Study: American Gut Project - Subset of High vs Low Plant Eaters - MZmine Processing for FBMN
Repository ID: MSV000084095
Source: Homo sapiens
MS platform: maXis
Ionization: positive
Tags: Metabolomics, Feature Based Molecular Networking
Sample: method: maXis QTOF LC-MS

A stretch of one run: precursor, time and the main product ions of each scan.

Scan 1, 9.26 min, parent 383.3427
moz: [383.3449,368.3205,213.1721,213.1366,211.1238,201.1369,200.1359,199.1214,187.1216,186.1139,185.1099,174.1105,173.1033,172.1014,161.1049,160.0976,145.0855,130.0652,120.0820]
relInt: [999,86,18,35,134,50,170,124,256,50,121,51,35,159,54,48,26,45,53]

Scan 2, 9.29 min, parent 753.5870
moz: [753.5830,751.6348,751.5156,751.4744,750.5213,749.6987,721.4288,713.4025,700.6705,472.3336,346.3661,313.2717,312.3116,311.2816,309.2762,283.2657,256.2358,255.2319,229.1895,227.2005,153.1005,151.0744,87.0563]
relInt: [999,7,6,7,5,10,5,8,5,6,8,8,8,7,14,6,7,28,8,13,7,5,7]

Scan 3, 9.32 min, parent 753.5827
moz: [753.5844,751.7472,750.5687,750.4669,749.6481,748.8430,745.2555,734.4688,724.1420,723.9835,664.4493,663.4816,639.7569,613.4741,553.4230,551.3163,514.5352,511.5318,489.0595,469.3097,359.0653,312.2972,311.2997,309.2797,233.1695,228.1951,166.1255,165.0909]
relInt: [999,8,8,9,9,7,7,11,12,14,9,21,11,9,16,18,12,12,15,19,11,19,26,49,16,13,18,34]

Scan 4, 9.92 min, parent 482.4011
moz: [482.3961,480.4341,479.3826,466.3966,465.3885,464.3853,437.3999,436.4167,435.3871,421.3627,420.3710,420.3337,379.2685,336.2349,311.2156,309.2396,308.2885,308.2348,283.2236,255.1806,202.1184,173.1174,153.1029,119.0861,100.9263]
relInt: [999,38,19,30,217,613,32,49,29,22,55,32,25,33,29,22,30,20,31,47,29,31,44,28,46]

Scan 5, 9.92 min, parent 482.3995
moz: [482.3999,480.4485,466.4090,466.3793,465.3905,464.3865,450.9726,437.3933,436.3999,435.4321,435.3763,414.9201,336.2128,310.2205,168.0932,160.1142,159.1210,158.0928,146.0999,119.0739]
relInt: [999,22,23,21,175,639,21,35,38,24,55,29,27,30,22,34,20,30,20,30]

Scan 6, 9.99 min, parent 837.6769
moz: [837.6801,834.7279,834.6610,833.7239,553.3992,313.3090,312.2984,311.2957,283.2657]
relInt: [999,6,8,8,11,9,15,40,14]

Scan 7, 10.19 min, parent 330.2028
moz: [328.2129,328.1831,316.1833,311.2912,308.8994,284.8741,269.2473,248.1445,236.8727,208.1272,207.1244,207.0983,202.1051,166.1014,165.1144,149.1315,124.0856,123.1155,110.0743,83.0622,82.0651]
relInt: [57,71,54,105,62,60,65,45,82,145,999,105,82,114,196,74,434,167,65,91,62]

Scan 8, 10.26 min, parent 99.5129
moz: [97.0101,96.0111,87.0042,77.9973]
relInt: [999,230,92,85]

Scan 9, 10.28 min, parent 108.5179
moz: [106.0160,105.0170,98.0095,97.0083,96.0095,95.0119,94.0154,88.9487,87.0048,77.0006]
relInt: [381,206,171,397,999,321,216,105,889,196]

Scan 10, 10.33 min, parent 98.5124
moz: [97.0095,96.1235,96.0540,96.0093,95.9780,95.0308,95.0114,92.9499,88.9517,87.0054,86.0050]
relInt: [588,31,42,964,96,83,92,55,63,999,256]

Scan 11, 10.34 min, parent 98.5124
moz: [97.0113,96.1266,96.0087,95.0345,95.0127,88.0167,87.0036]
relInt: [194,53,999,210,408,40,571]

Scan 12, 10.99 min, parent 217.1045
moz: [217.1039,205.9784,205.9383,199.9305,194.9464,188.0129,175.9722,174.9659,171.9382,160.9903,154.9907,148.9728,133.9245,114.9729,88.9472]
relInt: [999,59,122,129,111,122,188,122,59,136,122,114,107,232,52]

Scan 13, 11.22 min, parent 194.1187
moz: [194.1158,188.9344,172.9805,170.9796,164.9840,153.9780,135.0427,135.0186,109.9235,89.0595]
relInt: [999,163,75,111,179,68,111,111,104,160]

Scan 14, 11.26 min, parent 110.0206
moz: [100.0250,96.0092,95.0108,87.0062]
relInt: [190,999,146,160]

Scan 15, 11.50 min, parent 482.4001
moz: [482.3991,467.0362,466.4021,465.3941,464.3933,436.3938,420.4473,406.3049,404.3006,400.7981,363.1860,360.8146,351.2818,339.2928,313.2829,310.2103,308.2199,296.2348,283.2256,282.2226,229.1274,215.1250,182.0114,175.0932,170.1115,148.1127,119.0779,79.0534]
relInt: [999,34,43,324,536,65,34,39,40,41,31,46,50,58,50,42,32,39,38,77,29,31,41,29,51,32,36,46]

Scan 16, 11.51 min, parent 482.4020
moz: [482.4004,480.2538,479.3887,465.3931,464.3882,464.3090,462.2516,457.7050,443.3694,436.3907,435.3838,435.1078,359.3989,340.2909,339.2924,337.2452,324.2363,310.3139,310.2194,308.2450,304.9373,291.2721,282.2164,267.2141,230.1918,185.1200,138.0620,118.0684]
relInt: [999,25,23,179,408,26,20,26,21,18,48,19,26,26,28,37,39,37,19,21,18,21,48,27,19,21,22,18]

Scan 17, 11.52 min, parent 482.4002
moz: [482.3984,480.4056,480.3508,466.3896,465.3931,464.3903,464.2191,442.7649,436.3846,435.3868,289.9669,283.2272,282.2214,229.9827,228.1772,217.1443,204.0671,201.1552,199.1663,189.8935,186.1327,183.2131,180.0808,142.0005,132.0817,116.8447,98.9844,97.1031]
relInt: [999,20,26,21,156,464,20,17,34,26,17,24,47,22,17,17,18,21,20,20,20,17,19,24,20,23,18,16]

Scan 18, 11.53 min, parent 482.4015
moz: [482.4004,471.1749,466.3979,465.3928,464.3896,436.3975,435.3842,339.2808,336.2338,310.2176,307.2388,174.1362,170.1089,148.0735,123.0682,121.1023]
relInt: [999,26,39,169,741,71,48,25,41,47,46,32,30,22,32,26]

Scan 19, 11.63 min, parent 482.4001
moz: [482.4001,467.3599,465.3924,464.3899,435.3898,434.3733,336.2299,310.2150,308.2423,282.2242,119.0716]
relInt: [999,14,166,464,29,16,22,29,24,20,19]

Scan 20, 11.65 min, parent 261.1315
moz: [261.1327,243.1838,226.8870,208.8846,199.1703,171.0143,102.0947,97.0998,86.0699]
relInt: [999,94,119,97,40,119,159,151,115]

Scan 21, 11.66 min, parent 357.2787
moz: [355.6584,355.2424,322.0583,321.2640,319.8843,294.1594,273.1893,266.2239,264.2028,244.2161,229.1984,218.2025,216.1836,202.1649,185.0919,163.0950,161.1332,159.1169,152.1530,147.1164,135.1155,134.1021,133.1004,123.0808,121.1018,111.1086,109.1016,93.0670]
relInt: [705,934,344,442,459,360,311,328,377,475,426,934,409,393,360,573,442,590,360,360,999,377,442,377,967,459,917,541]

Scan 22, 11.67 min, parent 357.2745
moz: [357.2736,355.2398,355.2009,340.2806,338.3385,330.1888,309.2415,294.3131,293.2890,249.1876,247.1637,235.1645,221.1479,215.1720,201.1662,193.1378,156.8070,147.1122,135.1159,133.0957,126.0927,119.0794,110.1031,95.0876,91.0530,79.0546]
relInt: [999,158,89,96,168,82,93,130,127,79,55,69,100,110,158,185,41,288,117,189,113,100,96,110,113,175]

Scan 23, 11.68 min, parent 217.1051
moz: [217.1048,215.4152,199.1380]
relInt: [999,63,212]

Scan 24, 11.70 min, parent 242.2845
moz: [242.2811,225.0723,187.9371,135.1193,109.1038,85.1017]
relInt: [999,64,47,117,75,148]

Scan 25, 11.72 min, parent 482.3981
moz: [482.3985,466.3927,465.3930,464.3856,436.3903,435.3840,421.3637,336.2322,310.2123,308.2336,119.0739,118.0673]
relInt: [999,44,292,917,58,52,29,63,38,40,58,33]

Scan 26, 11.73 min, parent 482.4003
moz: [482.3988,480.3984,466.3905,465.3927,465.2239,464.3900,436.4018,435.3875,434.3766,420.3621,336.2402,310.2159,308.2353,282.2238,227.2006,161.1162,148.0742,133.0910,131.0743,121.1028,120.0768,119.0734,87.0455,85.1004]
relInt: [999,31,24,260,16,541,26,74,19,26,31,46,30,19,28,27,31,25,18,18,20,48,31,22]

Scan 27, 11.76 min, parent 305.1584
moz: [305.1560,303.3069,303.1313,199.1655,89.0614]
relInt: [999,146,103,174,91]

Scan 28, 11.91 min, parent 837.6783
moz: [837.6814,836.0288,835.7231,835.6766,834.7302,834.6581,833.7235,706.5154,553.3928,463.2617,411.2878,407.1087,373.1866,327.0016,320.2212,313.2980,312.2989,311.2967,299.2419,259.1592,247.2823,242.2861,145.0946,123.1149,117.0925,100.0871,99.0822,81.0673]
relInt: [999,13,7,14,22,12,45,6,7,7,6,7,6,8,7,15,87,86,7,9,9,7,7,7,14,6,9,7]

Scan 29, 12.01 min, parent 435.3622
moz: [433.3475,433.2984,388.3102,386.1560,361.1289,325.2613,313.2684,271.2035,227.2031,208.1030,191.1820,175.0949,173.1263,172.1030,137.1101,137.0306,116.9962,108.0523,98.9847,98.8778,95.0875,85.1009,83.0825]
relInt: [57,61,57,56,52,44,37,42,42,42,49,57,54,56,57,52,117,44,999,49,63,66,75]

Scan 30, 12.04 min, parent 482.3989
moz: [482.4010,480.3925,466.3904,465.3979,464.3906,462.3742,435.3907,379.3021,365.2157,353.2809,330.8768,327.2817,310.2194,301.8583,301.2874,292.2059,274.1389,246.8931,242.2788,194.1133,173.1298,148.0814,135.1198,123.8456,109.1018,98.0581,84.0439,83.0860]
relInt: [999,75,43,199,689,48,50,35,36,39,32,41,32,30,32,30,36,30,32,30,30,31,58,39,46,48,31,39]

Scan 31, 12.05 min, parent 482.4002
moz: [482.4017,480.4215,479.8700,465.3902,464.8386,464.3910,452.8758,435.3871,434.3769,364.2975,336.2225,325.8025,325.3014,310.2191,255.9469,227.1791,227.1634,217.1654,170.0904,163.0791,158.0993,155.0505,147.0977,132.0738,120.0829,87.0434,85.0300,80.0477]
relInt: [999,175,43,140,40,609,38,55,53,37,51,37,39,56,36,40,41,37,37,42,61,39,36,37,39,58,60,39]

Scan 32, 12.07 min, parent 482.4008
moz: [482.4017,480.5506,480.4243,479.4276,466.3931,465.3934,464.3850,424.3973,410.7798,375.7175,364.2561,350.2774,311.3000,311.2146,309.2344,307.2350,282.2175,241.1428,227.1963,174.1319,172.1119,166.0531,159.1002,148.0741,144.0818,123.1195,100.0791,85.1027]
relInt: [999,63,146,58,139,179,700,72,58,45,58,66,48,73,52,53,125,45,55,48,49,49,115,45,51,59,56,48]

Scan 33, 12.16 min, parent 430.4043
moz: [430.4029,428.4479,428.4266,428.3916,427.8913,414.2878,409.3068,391.8253,387.3893,387.3722,386.3788,291.3008,283.2577,247.1700,234.1187,227.2044,221.1550,213.1430,207.1066,198.1818,191.1110,167.1162,167.0671,149.1328,129.0672,116.1128,111.0447,109.0990]
relInt: [999,91,66,58,136,83,108,72,66,58,77,64,64,80,77,83,89,108,91,91,83,58,75,83,77,100,69,80]

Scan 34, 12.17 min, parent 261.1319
moz: [261.1297,249.9245,236.8927,213.1581]
relInt: [999,83,54,77]

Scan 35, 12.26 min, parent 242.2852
moz: [242.2824,165.9137,124.0728,85.1016]
relInt: [999,101,81,126]

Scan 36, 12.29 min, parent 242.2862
moz: [242.2850,122.0897,121.8007,85.1028]
relInt: [999,109,144,105]

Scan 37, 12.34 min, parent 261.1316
moz: [259.2369,242.8856,242.0952,213.8905,199.1580,198.1895]
relInt: [849,824,624,999,974,375]

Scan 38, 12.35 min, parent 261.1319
moz: [261.1290,200.8353,198.1918]
relInt: [999,96,155]

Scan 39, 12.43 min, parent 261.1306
moz: [261.1302,254.8981,224.9507,206.0895]
relInt: [999,70,165,127]

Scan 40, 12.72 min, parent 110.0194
moz: [110.0173,99.0097,96.0096,77.9991]
relInt: [47,47,999,295]

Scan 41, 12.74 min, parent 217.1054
moz: [217.1060,212.0309,196.9401,190.9223,151.9342,133.9270]
relInt: [999,54,145,137,95,91]

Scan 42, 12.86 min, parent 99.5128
moz: [97.0092,96.0095,88.0040,87.0047,80.9298]
relInt: [824,232,318,999,48]

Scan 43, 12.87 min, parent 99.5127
moz: [98.0062,97.0107,96.0560,96.0092,94.9425,93.9529,92.9522,90.9480,88.0048,87.0039,78.9987,74.9343]
relInt: [72,999,121,958,58,60,112,78,344,899,60,53]

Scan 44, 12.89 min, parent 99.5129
moz: [98.0056,97.0124,96.0968,96.0102,90.9467,88.0052,87.0044,79.0012,78.9699,77.9990]
relInt: [173,514,198,533,77,103,999,118,180,187]

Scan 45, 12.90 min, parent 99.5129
moz: [97.0099,96.0099,90.9500,88.0228,88.0048,78.0017]
relInt: [999,993,76,140,190,117]
